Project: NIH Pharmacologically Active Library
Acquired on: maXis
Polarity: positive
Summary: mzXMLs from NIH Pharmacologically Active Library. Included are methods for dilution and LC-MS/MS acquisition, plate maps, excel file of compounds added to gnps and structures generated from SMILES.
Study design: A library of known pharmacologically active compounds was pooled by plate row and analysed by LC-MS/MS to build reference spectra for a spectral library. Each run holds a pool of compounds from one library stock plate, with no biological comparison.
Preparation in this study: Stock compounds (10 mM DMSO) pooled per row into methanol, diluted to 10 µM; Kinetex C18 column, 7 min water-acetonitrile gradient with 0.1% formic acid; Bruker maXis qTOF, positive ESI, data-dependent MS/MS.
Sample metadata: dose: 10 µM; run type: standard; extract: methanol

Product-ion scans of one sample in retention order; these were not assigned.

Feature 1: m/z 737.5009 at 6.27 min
737.5013(100)  675.4553(20)
661.9912(21)  633.1439(22)
610.4195(23)  588.3083(22)
504.3983(21)  474.3910(24)
443.1727(25)  438.0965(27)
411.2108(24)  378.1077(20)
371.1659(21)  369.8709(26)
357.1440(21)  339.1822(30)
337.9626(20)  297.0643(31)
289.0440(22)  252.1319(25)
179.1051(21)  133.9904(33)

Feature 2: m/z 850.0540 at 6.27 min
808.9874(64)  808.0861(26)
808.0085(100)  807.5035(26)
695.9993(24)  687.4414(25)
686.4225(30)  685.4152(49)
675.9674(36)  636.9255(25)
563.9787(27)  553.1364(25)
548.7544(27)  498.8752(24)
466.8351(26)  439.1762(31)
371.1588(27)  345.2720(25)
339.9450(27)  265.9597(25)
259.0781(27)  246.9943(25)

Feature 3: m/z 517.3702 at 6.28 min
517.3693(100)  452.2183(8)
445.2869(9)  413.2191(8)
387.7587(10)  387.0614(8)
378.2199(8)  368.3605(8)
349.1868(8)  342.7949(8)
228.9322(9)  227.1289(8)
217.9930(10)  217.0771(7)
195.0707(7)  175.0740(7)
165.1586(7)  158.9715(8)
150.9717(10)  136.1043(8)
121.0990(9)  102.0925(11)

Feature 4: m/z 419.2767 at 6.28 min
419.2756(100)  393.2927(38)
372.0636(48)  363.2520(36)
340.3231(32)  339.2188(37)
327.1901(29)  324.2083(30)
312.0367(36)  304.1972(36)
303.1497(37)  294.1351(39)
281.1868(54)  263.0722(39)
237.1689(40)  228.9141(59)
216.9511(42)  213.1597(45)
193.8856(60)  148.1240(42)
146.0963(33)  129.8823(38)

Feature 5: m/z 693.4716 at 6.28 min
693.4709(100)  618.7779(13)
603.1780(19)  595.0522(14)
493.6920(13)  493.1305(17)
486.9666(14)  486.0710(13)
461.2100(13)  455.1434(14)
413.2515(14)  408.3462(16)
375.2299(14)  327.9142(16)
301.0983(14)  289.1590(13)
284.0979(18)  280.9866(14)
228.1018(16)  217.8667(15)
190.0992(14)  140.9580(15)

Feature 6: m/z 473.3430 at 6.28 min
473.3391(100)  470.7522(17)
371.2425(17)  363.1419(13)
353.9128(18)  339.1491(18)
325.8235(17)  312.2864(17)
300.2665(17)  283.2531(14)
282.2725(17)  264.0674(19)
260.8816(15)  260.8398(13)
242.9168(16)  200.9125(19)
162.8976(15)  151.9588(13)
133.9765(14)  131.9615(13)
123.1158(16)  116.0603(18)

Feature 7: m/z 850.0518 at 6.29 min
808.9969(29)  808.0130(100)
801.8744(19)  718.6121(19)
683.9338(17)  655.9979(19)
649.8950(19)  436.8310(17)
394.1418(20)  371.1735(17)
355.2208(21)  352.9063(17)
330.9450(21)  317.9393(20)
245.9413(19)  203.1105(20)
190.9646(19)  190.1266(18)
188.1067(19)  186.0676(18)
175.9837(22)  165.0998(20)

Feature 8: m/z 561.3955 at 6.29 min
561.3929(100)  545.7088(25)
533.5268(24)  505.1629(30)
489.2444(29)  471.0934(27)
417.0919(22)  382.2367(28)
369.1516(18)  365.1473(30)
359.0271(21)  339.9633(24)
335.0782(19)  334.2444(23)
309.1990(27)  263.1690(18)
219.1406(26)  193.1242(32)
190.9233(32)  159.1422(33)
147.1108(18)  124.0118(25)

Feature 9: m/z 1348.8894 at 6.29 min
1174.8907(5)  1018.5338(7)
956.7799(5)  950.9771(5)
892.2899(5)  813.0101(4)
808.8670(4)  690.0687(5)
688.4167(5)  687.4283(11)
686.5187(5)  686.4340(39)
685.4328(100)  670.7871(5)
648.8502(4)  595.5232(5)
569.1946(4)  433.2318(4)
387.1789(8)  386.9400(5)
307.1271(6)  162.0477(4)

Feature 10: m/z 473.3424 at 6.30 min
473.3426(100)  471.3746(12)
424.1621(13)  369.1595(14)
360.9836(15)  354.8498(13)
339.2154(13)  339.1384(12)
334.1610(16)  299.1504(14)
294.9038(15)  287.1456(12)
284.0847(14)  269.7220(16)
245.1119(12)  243.0876(13)
241.3004(14)  240.1300(12)
237.0772(11)  202.1134(16)
193.1077(12)  183.0637(12)

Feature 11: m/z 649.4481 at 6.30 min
649.4472(100)  647.6041(8)
645.0236(7)  637.5641(8)
615.1151(7)  601.9277(7)
545.1984(6)  542.1958(7)
517.7166(6)  441.3773(8)
375.2456(7)  368.3531(6)
368.1545(6)  350.2718(7)
349.1664(8)  306.8693(8)
236.9638(7)  217.9315(6)
213.1162(9)  209.1168(9)
184.8941(6)  102.8562(11)

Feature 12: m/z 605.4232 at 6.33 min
605.4203(100)  603.4477(9)
600.3519(12)  596.2479(10)
595.4900(9)  558.5945(8)
429.3058(8)  404.8311(8)
390.7121(8)  389.4345(8)
370.1624(8)  354.9175(10)
350.2683(11)  332.8527(8)
331.2169(9)  315.2942(8)
267.1623(8)  266.9119(11)
255.9516(9)  249.2205(8)
249.1168(8)  226.9462(9)

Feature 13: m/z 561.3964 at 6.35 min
561.3979(100)  544.5200(7)
540.0983(9)  519.3666(6)
517.0103(7)  505.8076(6)
499.1111(5)  490.3061(7)
480.3007(8)  433.9656(8)
394.2249(7)  393.2021(6)
379.3279(10)  324.9010(6)
289.1930(9)  261.2130(5)
253.0683(5)  231.2116(7)
175.0346(6)  170.0855(7)
163.1061(7)  56.0555(5)

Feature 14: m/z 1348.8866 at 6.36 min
1210.5372(7)  1108.9457(6)
1062.5100(6)  920.5064(7)
841.9221(6)  804.2662(7)
701.4138(6)  687.4421(16)
686.4341(69)  685.4380(100)
684.1111(5)  675.8487(5)
668.5007(6)  634.3416(6)
613.2702(7)  607.3894(6)
596.7627(6)  561.4341(6)
554.3309(6)  471.1800(6)
438.8344(6)  301.2124(5)

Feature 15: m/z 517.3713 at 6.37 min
517.3716(100)  406.6705(7)
394.9006(8)  352.0131(9)
349.3929(6)  339.1490(7)
324.8684(5)  315.0604(5)
314.1602(5)  311.1232(8)
308.1009(5)  284.0844(5)
270.8636(6)  250.9102(5)
235.7518(6)  225.0578(6)
201.9435(6)  192.9084(5)
189.9372(8)  185.0942(5)
165.0920(7)  150.9618(7)

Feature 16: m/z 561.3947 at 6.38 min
561.3989(100)  559.7983(16)
559.3558(11)  497.4889(17)
493.2938(15)  492.9623(14)
434.0108(16)  388.2721(11)
368.9258(15)  357.2905(15)
354.0549(24)  349.1511(16)
288.9220(16)  275.2443(13)
273.2469(18)  265.1486(16)
254.9078(24)  244.9340(11)
202.1613(12)  201.0394(16)
161.0206(18)  97.8697(17)

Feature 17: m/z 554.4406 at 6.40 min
554.4429(37)  455.2240(29)
454.9268(27)  366.3280(23)
341.3261(73)  341.2636(24)
340.3208(100)  321.1305(25)
288.7901(26)  284.2736(45)
283.2558(52)  261.8855(26)
250.1730(22)  243.2115(22)
233.9584(28)  225.0519(23)
128.1055(54)  123.1137(39)
115.1550(29)  109.1068(32)
102.0957(32)  51.9263(25)

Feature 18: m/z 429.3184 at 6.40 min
429.3149(100)  427.4226(9)
425.7290(10)  413.3161(8)
412.2243(8)  349.1809(8)
341.2268(8)  333.2117(12)
333.0810(11)  313.2120(8)
287.0374(10)  282.8780(9)
280.1431(10)  274.9473(15)
237.1658(8)  210.7921(8)
177.0043(12)  167.0748(10)
156.0788(9)  147.1180(10)
134.0087(8)  87.8801(8)

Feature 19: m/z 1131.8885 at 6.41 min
957.6048(7)  935.0188(7)
470.4456(9)  469.4405(45)
468.4385(100)  468.2163(7)
467.2521(6)  450.0664(7)
394.3748(8)  382.2210(8)
381.1478(6)  379.9210(7)
369.3513(12)  368.3521(21)
357.9492(7)  342.8611(8)
333.1500(9)  328.3225(11)
311.2980(12)  262.1819(9)
211.1333(8)  173.8673(6)

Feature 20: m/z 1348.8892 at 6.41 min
998.1136(3)  908.2462(5)
710.7584(4)  704.4633(4)
688.4625(4)  687.6708(4)
687.4374(16)  686.4360(48)
686.2499(3)  685.4343(100)
684.2303(4)  667.4765(3)
667.3582(4)  633.7547(7)
591.9681(4)  475.9266(3)
440.2110(4)  432.8217(4)
371.1542(3)  285.0648(3)
227.9094(4)  226.9429(4)

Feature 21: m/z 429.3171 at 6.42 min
429.3158(100)  427.3076(5)
427.2706(9)  426.3742(7)
402.0762(6)  387.0067(5)
371.1736(8)  318.8379(6)
312.2971(6)  301.0500(8)
288.9899(7)  287.1860(6)
284.1919(5)  279.8269(9)
213.1133(6)  184.8832(6)
175.1425(6)  159.9215(5)
156.0242(6)  146.0963(6)
105.0763(5)  48.0433(5)

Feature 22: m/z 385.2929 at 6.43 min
385.2900(100)  383.3311(10)
383.1557(10)  366.1941(16)
345.2055(10)  332.2063(11)
317.9784(10)  316.3409(10)
296.0601(13)  264.1386(9)
233.1889(14)  232.0597(14)
213.1917(10)  175.8492(11)
165.0231(10)  163.1416(11)
154.0639(11)  133.9835(13)
126.1197(12)  122.0361(15)
116.1032(12)  107.9665(11)

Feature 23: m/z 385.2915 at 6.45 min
385.2922(100)  383.3195(10)
382.3109(10)  369.2207(9)
333.0232(9)  309.2084(14)
303.0460(9)  270.1307(10)
269.1404(10)  267.1198(9)
265.9371(10)  255.1942(9)
249.1198(12)  245.1898(14)
244.9530(11)  221.1459(9)
195.0667(11)  156.0515(9)
131.0805(9)  121.0641(11)
107.9644(10)  102.0906(10)

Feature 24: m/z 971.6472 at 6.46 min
703.4501(3)  687.4394(11)
686.4355(47)  685.4332(100)
310.2042(5)  309.2050(9)

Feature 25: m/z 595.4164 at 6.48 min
562.6941(21)  558.4812(22)
539.6914(22)  530.4286(21)
496.2429(19)  464.0057(23)
435.2686(22)  432.1805(21)
310.2026(35)  309.2035(100)
297.2380(25)  295.0098(19)
292.9520(18)  291.0678(22)
273.1354(24)  245.1275(20)
224.9685(26)  206.0599(21)
187.1363(26)  173.0627(19)
163.1773(20)  111.0450(20)

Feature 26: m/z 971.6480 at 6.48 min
824.2861(8)  689.4454(10)
688.4456(11)  687.4236(18)
686.4363(60)  685.4293(100)
530.6440(8)  526.1741(8)
498.8266(9)  434.8867(8)
369.3470(9)  311.2546(13)
311.1657(10)  309.2342(9)
309.2015(25)  309.1642(7)
309.1222(8)  306.2524(8)
306.1375(10)  301.1434(9)
294.2172(9)  85.9283(7)

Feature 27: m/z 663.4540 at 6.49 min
663.4638(50)  608.3918(6)
607.3969(13)  553.3315(14)
552.3278(30)  551.3273(63)
498.2793(7)  497.2698(7)
496.2676(43)  495.2653(100)
451.8970(5)  440.2056(28)
439.2021(71)  439.1055(5)
384.1427(30)  383.1402(54)
382.9572(5)  363.1695(5)
328.0846(11)  327.0760(22)
307.1112(12)  147.1178(10)

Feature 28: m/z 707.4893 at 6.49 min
707.4911(100)  687.4991(11)
664.8110(9)  663.5082(11)
627.2335(9)  608.4023(16)
607.0805(10)  580.4421(13)
552.3368(10)  551.3319(11)
525.2796(10)  495.2556(19)
439.1897(12)  439.0596(10)
408.5033(9)  361.2861(10)
327.0823(10)  321.3520(9)
260.9493(11)  217.8257(12)
196.9378(13)  158.9615(9)

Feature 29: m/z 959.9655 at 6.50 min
738.4080(15)  731.7653(13)
713.7336(15)  705.4575(12)
691.4920(13)  690.9739(15)
687.4464(22)  686.4350(42)
685.5019(15)  685.4291(49)
608.4151(15)  607.4066(13)
422.2213(13)  303.1915(11)
302.1961(28)  299.9495(12)
298.2351(12)  297.2398(100)
295.1841(12)  274.2055(12)
220.0639(17)  204.9386(13)

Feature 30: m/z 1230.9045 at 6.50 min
782.8547(15)  773.3167(16)
685.4365(34)  574.8501(19)
570.4621(23)  570.2592(16)
569.4568(57)  568.4594(100)
455.1140(15)  450.4427(15)
417.8201(15)  370.3574(15)
369.3498(31)  368.3901(15)
368.3491(87)  328.3181(15)
325.8992(15)  311.2977(39)
309.1992(15)  241.2076(15)
124.1250(21)  123.1181(18)

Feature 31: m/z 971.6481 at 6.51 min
763.7437(14)  687.4381(29)
686.5093(14)  686.4368(64)
685.4326(100)  679.8129(14)
677.2465(16)  643.5988(13)
581.9968(17)  544.8313(14)
544.5758(15)  498.9021(13)
442.5111(16)  313.2286(20)
311.2566(32)  311.0533(14)
310.1957(15)  309.2060(18)
309.1467(15)  307.1412(14)
215.1374(15)  197.0663(13)

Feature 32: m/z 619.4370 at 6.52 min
619.4404(100)  617.4426(6)
617.3734(6)  599.5914(6)
597.6241(6)  556.9774(6)
477.9920(6)  463.1575(5)
437.2335(7)  385.1534(6)
371.9796(6)  366.0916(6)
353.1685(5)  326.8018(6)
296.8383(7)  289.0782(5)
269.8627(6)  227.0962(5)
226.8893(7)  212.9973(6)
200.0195(6)  151.1480(5)

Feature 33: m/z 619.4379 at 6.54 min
619.4380(100)  616.4938(4)
577.5837(5)  521.2789(4)
513.9833(5)  486.8182(4)
481.8948(5)  450.6925(4)
443.2992(4)  438.2390(4)
437.2263(9)  417.2553(3)
332.2613(3)  323.1853(3)
322.2684(5)  299.1955(4)
297.0854(4)  287.9424(4)
263.1793(4)  260.1850(4)
232.1237(4)  163.1470(3)

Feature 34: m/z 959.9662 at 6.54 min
757.4652(19)  687.4133(22)
685.4351(100)  665.4689(19)
664.4578(20)  551.7294(22)
551.3412(24)  496.2701(26)
495.2589(19)  394.2097(20)
302.1978(32)  301.1491(34)
300.2947(27)  297.2442(33)
296.1976(19)  295.1948(24)
251.0748(28)  242.0835(19)
205.0757(22)  148.0177(23)
110.0655(19)  90.9782(22)

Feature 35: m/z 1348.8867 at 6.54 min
688.4291(4)  687.4346(10)
686.4366(52)  685.4344(100)

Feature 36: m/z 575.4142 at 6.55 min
575.4116(100)  573.3487(4)
573.2666(3)  570.8542(4)
557.6779(6)  542.2706(5)
538.9803(4)  535.0276(3)
531.8007(4)  516.1561(3)
502.7244(4)  437.6808(5)
393.2053(4)  376.8246(3)
345.0545(4)  307.2044(4)
260.1336(4)  257.1600(6)
196.1010(6)  178.1186(5)
166.0605(4)  125.1317(5)

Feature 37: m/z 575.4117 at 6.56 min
575.4124(100)  568.2839(6)
566.8282(7)  559.7332(6)
536.8056(5)  491.5897(5)
479.1849(6)  475.6667(5)
449.8306(6)  402.1962(6)
315.0432(6)  309.2693(5)
259.1136(6)  245.0777(6)
242.0957(6)  237.0956(7)
198.0259(6)  191.1793(6)
180.0762(6)  142.0757(6)
119.0795(8)  114.0919(8)

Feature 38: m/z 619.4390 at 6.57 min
617.5167(61)  617.4313(50)
605.0914(73)  546.9520(68)
533.3940(53)  531.3688(65)
504.8414(61)  339.2558(68)
323.2745(100)  319.2140(76)
315.2270(89)  310.8043(48)
309.1923(68)  301.1435(55)
299.3570(61)  281.1737(74)
276.8452(56)  274.1726(82)
258.9470(71)  251.1470(66)
215.8183(53)  163.1112(65)

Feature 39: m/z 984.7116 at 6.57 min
823.9893(14)  703.4081(12)
701.4113(14)  686.4357(89)
685.4296(100)  653.9458(12)
634.5575(15)  621.4747(14)
544.9012(14)  542.3674(13)
526.7223(17)  497.2899(14)
488.9675(13)  450.8147(13)
325.2708(31)  323.1729(17)
304.3016(12)  273.1191(12)
271.0934(15)  264.2812(17)
244.0537(20)  107.9686(13)

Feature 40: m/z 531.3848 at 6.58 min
531.3845(100)  528.2628(6)
516.8702(7)  501.9388(9)
481.8026(5)  437.1559(6)
419.2657(9)  414.1303(6)
409.2158(5)  399.4150(6)
395.2572(8)  393.1076(5)
391.0661(6)  349.1829(5)
329.0941(6)  297.1434(5)
288.0638(6)  281.2205(5)
257.1661(7)  245.9322(7)
238.0927(7)  156.1362(9)

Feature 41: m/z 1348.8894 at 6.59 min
687.4357(11)  686.4340(47)
685.4346(100)

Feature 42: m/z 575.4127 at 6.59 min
573.3143(79)  568.2787(67)
541.7878(76)  541.3940(83)
513.3735(78)  479.2717(59)
478.5443(90)  465.3312(53)
465.1165(100)  460.2702(41)
447.0485(60)  371.1505(53)
358.1453(64)  315.9056(76)
288.8613(88)  283.0724(59)
277.0802(98)  255.0383(59)
229.1431(53)  223.8622(47)
185.1160(62)  184.1370(88)

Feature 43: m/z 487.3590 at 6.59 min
487.3608(100)  484.5009(10)
449.1972(10)  448.7881(9)
447.9495(10)  429.0002(11)
427.1554(9)  423.3916(11)
423.1746(11)  409.4128(9)
362.7212(11)  344.2743(11)
342.0878(11)  341.8449(9)
335.8986(11)  267.1034(10)
259.2576(12)  241.8416(14)
228.1379(16)  177.1713(9)
107.0893(15)  91.0578(12)

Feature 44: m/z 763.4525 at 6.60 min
719.5462(27)  687.4481(39)
686.4365(40)  686.4285(74)
685.4380(100)  682.8986(23)
677.4483(22)  677.4017(23)
649.1799(24)  607.2568(22)
592.3850(31)  583.8947(26)
565.1279(22)  508.2454(22)
459.0456(37)  433.3065(36)
432.7722(23)  414.2434(23)
335.0783(27)  301.1605(24)
299.0469(22)  266.1772(23)

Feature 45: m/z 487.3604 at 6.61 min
487.3593(100)  480.4136(5)
479.2583(6)  444.2751(5)
420.7825(6)  419.1795(5)
417.6976(5)  363.0773(7)
359.2419(5)  347.2607(6)
309.1358(5)  305.1519(5)
286.0468(8)  272.1820(5)
269.2120(5)  253.8000(6)
245.0711(6)  184.8830(5)
137.0999(6)  134.0179(6)
133.1048(5)  121.1121(7)

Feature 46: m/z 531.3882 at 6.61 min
531.3846(100)  510.7699(16)
491.3463(22)  456.9879(22)
453.8575(16)  419.1143(16)
417.9004(15)  350.1969(15)
315.1629(16)  299.0502(16)
298.9366(15)  250.0628(16)
242.9259(18)  222.1382(16)
202.1330(18)  185.1348(17)
152.1355(19)  135.9928(20)
135.1239(20)  132.9831(17)
130.9482(16)  107.9684(23)

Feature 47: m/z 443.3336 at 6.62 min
443.3294(100)  421.0561(15)
420.2152(12)  364.0450(14)
353.6797(11)  353.1823(11)
352.6698(12)  278.0847(13)
273.7341(11)  273.1154(12)
265.0676(12)  261.1364(12)
246.0942(14)  239.2392(11)
236.0361(16)  235.1410(11)
223.0363(16)  222.0210(11)
217.0448(11)  192.1490(16)
147.1131(15)  140.9839(12)

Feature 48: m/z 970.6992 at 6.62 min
697.5862(8)  688.4297(7)
687.4325(16)  686.4368(37)
685.4326(100)  619.1440(7)
539.3903(8)  535.7678(7)
416.1858(7)  311.8538(7)
311.2617(11)  309.2042(9)
309.1299(11)  307.1932(7)
273.1055(7)  259.1741(7)
248.7803(7)  221.1515(7)
207.1640(9)  201.0507(9)
194.1183(7)  56.9862(7)

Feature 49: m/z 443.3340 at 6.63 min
443.3330(100)  383.2798(9)
370.0772(9)  364.2571(11)
353.6777(13)  353.1751(17)
352.6740(47)  344.6542(12)
325.6507(11)  319.6624(8)
309.2052(11)  301.0185(9)
298.9226(10)  282.0549(9)
264.0315(9)  243.1306(17)
242.8699(13)  232.9911(8)
205.8653(11)  147.1179(9)
142.0184(10)  133.1024(9)

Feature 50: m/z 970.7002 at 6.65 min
782.8755(10)  704.4468(11)
687.4210(11)  686.4376(29)
685.4326(100)  675.8217(10)
647.6940(9)  533.2733(10)
434.1100(8)  394.2638(9)
313.2294(9)  313.2012(9)
313.1202(8)  311.2578(21)
310.2704(10)  310.1548(14)
309.1297(8)  307.2190(10)
294.2508(12)  291.1555(9)
228.1315(8)  193.9297(12)

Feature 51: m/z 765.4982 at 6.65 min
763.4783(15)  726.3844(18)
726.1913(22)  725.3334(16)
687.4128(18)  686.4861(16)
686.4343(48)  685.4294(100)
669.3128(24)  666.6020(17)
663.4600(15)  587.0868(15)
562.8488(23)  562.6836(18)
547.2208(20)  487.2867(17)
429.9070(15)  424.4236(23)
368.3524(16)  323.2451(17)
323.0054(19)  307.1128(18)

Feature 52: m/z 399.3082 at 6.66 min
399.3058(100)  397.2254(15)
359.0795(20)  352.6592(20)
345.6600(23)  320.0042(18)
311.9168(20)  311.0282(21)
307.1755(19)  306.8931(19)
306.2310(19)  283.2595(15)
280.0829(19)  246.0846(16)
243.2081(19)  217.1091(15)
203.1273(26)  202.1017(19)
187.0161(18)  151.8311(13)
129.9842(23)  123.1134(23)

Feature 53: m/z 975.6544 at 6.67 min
689.5817(27)  686.4369(43)
685.4341(100)  675.3043(30)
646.2512(30)  462.8908(25)
385.1719(24)  370.1078(25)
356.8314(23)  321.0375(24)
317.1444(29)  316.3173(26)
315.1839(28)  313.1801(23)
312.2619(33)  311.2565(96)
310.2424(25)  309.1726(28)
304.9297(22)  238.1935(35)
176.1261(29)  175.0290(25)

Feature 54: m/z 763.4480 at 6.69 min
705.4879(16)  686.4373(88)
685.4249(100)  667.2908(22)
665.4309(24)  645.4470(20)
568.4677(16)  551.3116(20)
505.1176(24)  503.2451(17)
495.2605(24)  457.8304(15)
452.2939(20)  446.1982(19)
439.2173(18)  429.0903(16)
387.7739(17)  384.1609(26)
291.0197(16)  217.0857(26)
102.1246(20)  100.1132(24)

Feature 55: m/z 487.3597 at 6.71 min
487.3588(100)  485.2853(9)
481.9414(8)  466.3100(11)
461.0300(8)  413.9836(17)
411.8038(11)  392.2982(10)
383.1512(10)  345.1163(12)
289.1215(11)  284.2284(14)
279.1510(10)  256.0975(9)
242.1013(14)  230.1954(10)
186.9971(10)  175.9017(15)
161.1216(9)  153.0918(10)
149.0919(11)  129.9865(10)

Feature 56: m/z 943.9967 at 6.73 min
940.5895(23)  686.4460(39)
685.4322(54)  682.3885(27)
518.2233(28)  286.2253(31)
285.1936(100)  284.2031(47)
283.2798(31)  283.1626(32)
283.0588(25)  282.1706(26)
281.1566(26)  280.1530(28)
279.1645(30)  278.0648(41)
256.0339(30)  234.9035(23)
185.1213(30)  150.0535(38)
137.0160(29)  125.8738(28)

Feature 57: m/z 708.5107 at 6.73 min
706.4879(46)  688.5321(43)
688.4871(37)  664.4619(37)
663.4426(40)  608.4002(97)
607.3832(96)  557.0892(42)
551.3297(100)  495.2693(46)
465.1635(38)  460.2784(38)
440.2064(84)  439.1994(67)
427.3526(38)  421.9878(36)
383.1463(40)  341.8226(35)
327.0604(40)  243.0252(40)
212.8255(37)  211.9930(37)

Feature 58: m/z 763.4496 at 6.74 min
727.3509(15)  725.3447(14)
707.3823(15)  686.4282(50)
685.5168(15)  685.4315(100)
677.2924(14)  632.8280(19)
619.1242(14)  618.2380(17)
615.7068(15)  612.4763(14)
607.3889(18)  578.7021(18)
536.2793(15)  495.2452(13)
487.3266(15)  389.0608(15)
357.1890(19)  244.8375(19)
102.0885(19)  99.0447(15)

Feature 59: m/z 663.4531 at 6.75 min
663.4507(3)  608.3902(4)
607.3888(12)  553.3302(5)
552.3312(16)  551.3260(41)
497.2703(6)  496.2681(32)
495.2650(100)  441.2077(4)
440.2023(22)  439.2041(62)
384.1447(18)  383.1412(68)
363.1715(4)  328.0797(7)
327.0787(18)  307.1091(6)
252.0534(4)  251.0460(6)

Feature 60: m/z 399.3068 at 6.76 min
399.3105(100)  397.1339(6)
381.4472(7)  367.0971(6)
344.6583(8)  323.2205(9)
318.8093(6)  317.1980(10)
283.1292(6)  278.0749(11)
264.0997(9)  253.0872(7)
246.0911(6)  222.2214(6)
208.0129(6)  200.1008(7)
199.0099(7)  191.1434(10)
180.8192(6)  170.8259(7)
166.9899(6)  121.0574(7)

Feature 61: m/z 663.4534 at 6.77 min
608.3887(8)  607.3892(15)
553.3398(7)  552.3300(24)
551.3268(42)  497.2710(4)
496.2677(27)  495.2652(100)
441.2072(6)  440.2074(28)
439.2027(88)  384.1443(21)
383.1406(65)  363.1684(3)
329.0873(3)  328.0801(10)
327.0769(30)  307.1098(10)
251.0460(7)

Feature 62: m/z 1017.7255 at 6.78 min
686.4328(13)  685.4316(14)
682.4478(6)  622.5116(5)
531.0243(6)  359.2686(6)
357.2782(6)  356.3621(7)
356.2885(42)  355.3253(6)
355.2821(100)  355.2262(5)
317.2674(5)  290.0837(5)
284.1986(6)  273.9549(6)
252.1951(6)  251.7401(6)
237.1782(6)  214.0440(6)
196.1369(5)  162.1162(7)

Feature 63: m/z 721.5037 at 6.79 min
721.5076(69)  719.4607(7)
686.4361(11)  686.0383(6)
685.4336(100)  679.8955(8)
663.4697(10)  642.9371(6)
637.4078(7)  608.4295(8)
608.3951(7)  607.3915(8)
552.3240(7)  551.3231(9)
512.1746(7)  502.8172(6)
496.2669(10)  495.2648(13)
440.1986(10)  439.2005(13)
307.1236(8)  302.1526(9)
